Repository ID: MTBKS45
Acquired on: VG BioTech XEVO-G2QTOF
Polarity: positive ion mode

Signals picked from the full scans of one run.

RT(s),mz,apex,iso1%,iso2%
49,882.584,3.7e2,-,-
49,1125.462,3.3e2,-,-
49,315.951,6.1e2,-,-
49,210.884,6.1e2,-,-
49,1006.515,4.0e2,-,-
49,145.143,3.7e2,-,-
49,796.615,7.3e2,-,-
49,694.678,6.5e2,-,-
49,545.729,4.1e2,-,-
49,510.785,3.6e2,-,-
49,376.806,5.7e2,-,-
49,204.873,4.2e2,-,-
49,399.912,4.1e2,-,-
49,334.996,3.5e2,-,-
49,878.586,5.1e2,-,-
49,628.683,4.0e2,-,-
49,213.075,3.8e2,-,-
49,572.746,3.8e2,-,-
49,236.906,5.5e2,-,-
49,543.731,4.2e2,-,-
50,235.914,5.5e2,-,-
50,110.072,4.2e2,-,-
50,105.111,6.8e2,-,-
50,292.936,6.4e2,-,-
50,349.884,6.0e2,-,-
50,433.853,3.3e2,-,-
50,319.875,7.5e2,-,-
50,333.899,5.4e2,-,-
50,249.934,3.6e2,-,-
50,130.089,3.8e2,-,-
50,207.208,3.4e2,-,-
50,110.009,7.9e2,-,-
50,286.142,4.6e2,-,-
51,210.970,4.6e2,-,-
51,342.104,5.6e2,-,-
51,128.020,5.3e2,-,-
51,151.039,5.3e2,-,-
51,210.974,3.7e2,-,-
51,224.991,3.4e2,-,-
51,141.959,6.3e2,-,-
51,265.024,7.7e2,-,-
51,192.055,6.8e2,-,-
51,279.989,3.5e2,-,-
51,106.051,6.3e2,-,-
51,209.957,4.3e2,-,-
51,304.151,8.4e2,-,-
51,247.916,5.4e2,-,-
51,143.051,3.7e2,-,-
51,189.135,3.6e2,-,-
52,158.963,3.4e2,-,-
52,185.034,4.3e2,-,-
52,286.139,4.2e2,-,-
52,352.993,3.4e2,-,-
52,453.080,8.0e2,30,-
52,87.045,6.6e2,-,-
52,383.078,4.1e2,-,-
52,109.030,3.5e2,-,-
52,326.083,3.3e2,-,-
52,131.054,6.0e2,-,-
52,480.087,3.7e2,-,-
52,148.533,3.3e2,-,-
52,198.054,6.3e2,-,-
52,116.035,3.9e2,-,-
52,382.084,5.1e2,-,-
52,555.172,4.6e2,-,-
52,223.970,4.2e2,-,-
52,140.544,5.1e2,-,-
53,261.933,4.2e2,-,-
53,184.075,7.0e2,-,-
53,230.576,5.1e2,-,-
53,121.069,4.7e2,-,-
53,453.086,6.9e2,-,-
53,309.058,5.1e2,-,-
53,161.057,3.5e2,-,-
53,141.959,6.1e2,-,-
53,388.236,4.8e2,-,-
53,74.061,8.3e2,-,-
53,169.047,4.5e2,-,-
53,304.150,3.8e2,-,-
53,133.066,3.4e2,-,-
53,223.974,6.4e2,-,-
53,348.009,3.6e2,-,-
54,369.998,7.2e2,11,-
54,779.220,4.9e2,-,-
54,149.065,4.8e2,-,-
54,114.894,4.8e2,-,-
54,195.982,4.8e2,-,-
54,261.930,3.6e2,-,-
54,112.898,4.8e2,-,-
54,779.228,3.4e2,-,-
54,322.968,6.2e2,-,-
55,139.915,5.7e2,-,-
55,322.972,5.6e2,-,-
55,171.150,3.4e2,-,-
56,259.112,6.6e2,27,-
56,203.150,6.3e2,-,-
56,143.082,4.3e2,-,-
56,127.039,5.6e2,-,-
56,85.028,3.8e2,-,-
56,145.051,3.8e2,-,-
56,255.108,7.9e2,-,-
57,543.142,4.3e2,-,-
57,362.122,3.6e2,-,-
57,191.103,4.7e2,-,-
57,384.151,6.6e2,-,-
57,430.195,5.6e2,-,-
57,439.142,4.1e2,-,-
57,556.067,5.4e2,-,-
57,514.173,4.8e2,-,-
57,617.170,4.3e2,-,-
57,139.916,7.0e2,-,-
57,346.198,5.8e2,-,-
58,316.101,3.5e2,-,-
58,482.034,6.0e2,-,-
58,293.065,4.0e2,-,-
58,370.164,3.4e2,-,-
58,694.280,5.3e2,-,-
58,144.065,5.1e2,-,-
58,723.201,7.6e2,-,-
58,504.198,3.6e2,-,-
58,1065.318,3.8e2,44,-
58,161.093,3.5e2,-,-
58,539.090,3.3e2,-,-
59,1485.011,3.8e2,-,-
59,782.298,3.8e2,-,-
59,204.090,3.6e2,-,-
59,1143.417,3.6e2,-,-
59,148.062,6.0e2,-,-
59,223.064,3.7e2,-,-
59,244.092,7.0e2,-,-
59,705.201,4.3e2,-,-
59,199.059,3.9e2,-,-
59,685.248,5.8e2,32,-
59,554.119,3.5e2,-,-
59,738.155,3.4e2,-,-
59,124.041,6.7e2,-,-
59,120.066,4.2e2,-,-
59,307.103,5.5e2,-,-
59,256.081,3.7e2,-,-
59,473.162,5.7e2,-,-
59,539.105,5.6e2,-,-
59,363.071,4.5e2,-,-
59,256.083,4.2e2,-,-
59,525.128,3.7e2,-,-
59,459.145,6.3e2,-,-
59,245.112,5.0e2,-,-
59,71.070,4.5e2,-,-
59,363.064,4.1e2,-,-
59,255.108,3.9e2,-,-
59,177.044,4.5e2,-,-
59,847.301,3.4e2,-,-
60,204.087,5.2e2,-,-
60,247.085,4.3e2,-,-
60,91.041,3.6e2,-,-
60,141.019,3.6e2,-,-
60,164.062,3.4e2,-,-
60,487.164,7.2e2,-,-
60,344.093,4.9e2,-,-
60,382.043,3.7e2,-,-
60,544.135,8.1e2,49,-
60,705.181,6.2e2,35,27
60,241.072,5.4e2,-,-
60,223.061,5.1e2,-,-
60,473.160,4.7e2,44,-
60,129.057,3.5e2,-,-
60,253.072,6.7e2,-,-
60,259.082,6.2e2,-,-
60,523.189,6.0e2,-,-
60,197.048,4.7e2,-,-
60,576.093,4.4e2,38,-
60,187.108,4.3e2,-,-
60,198.042,3.6e2,-,-
60,432.172,3.5e2,-,-
60,276.121,7.1e2,-,-
60,487.169,5.8e2,-,-
60,361.135,4.7e2,-,-
60,173.094,4.4e2,-,-
60,366.110,3.5e2,-,-
60,101.025,3.4e2,-,-
60,396.035,7.8e2,-,-
60,541.136,6.9e2,-,-
60,397.044,4.6e2,-,-
60,525.172,4.4e2,-,-
60,173.022,4.0e2,-,-
60,362.098,6.2e2,-,-
60,685.243,5.9e2,-,-
60,712.204,5.5e2,52,-
60,130.052,3.7e2,-,-
60,247.063,4.0e2,-,-
60,229.073,4.0e2,-,-
60,414.046,3.7e2,-,-
60,359.105,3.3e2,-,-
61,696.230,3.9e2,-,-
61,712.195,3.6e2,-,-
61,332.136,3.5e2,-,-
61,128.045,8.3e2,-,-
61,523.195,4.2e2,-,-
61,116.045,5.4e2,-,-
61,360.153,4.1e2,-,-
61,217.124,5.4e2,-,-
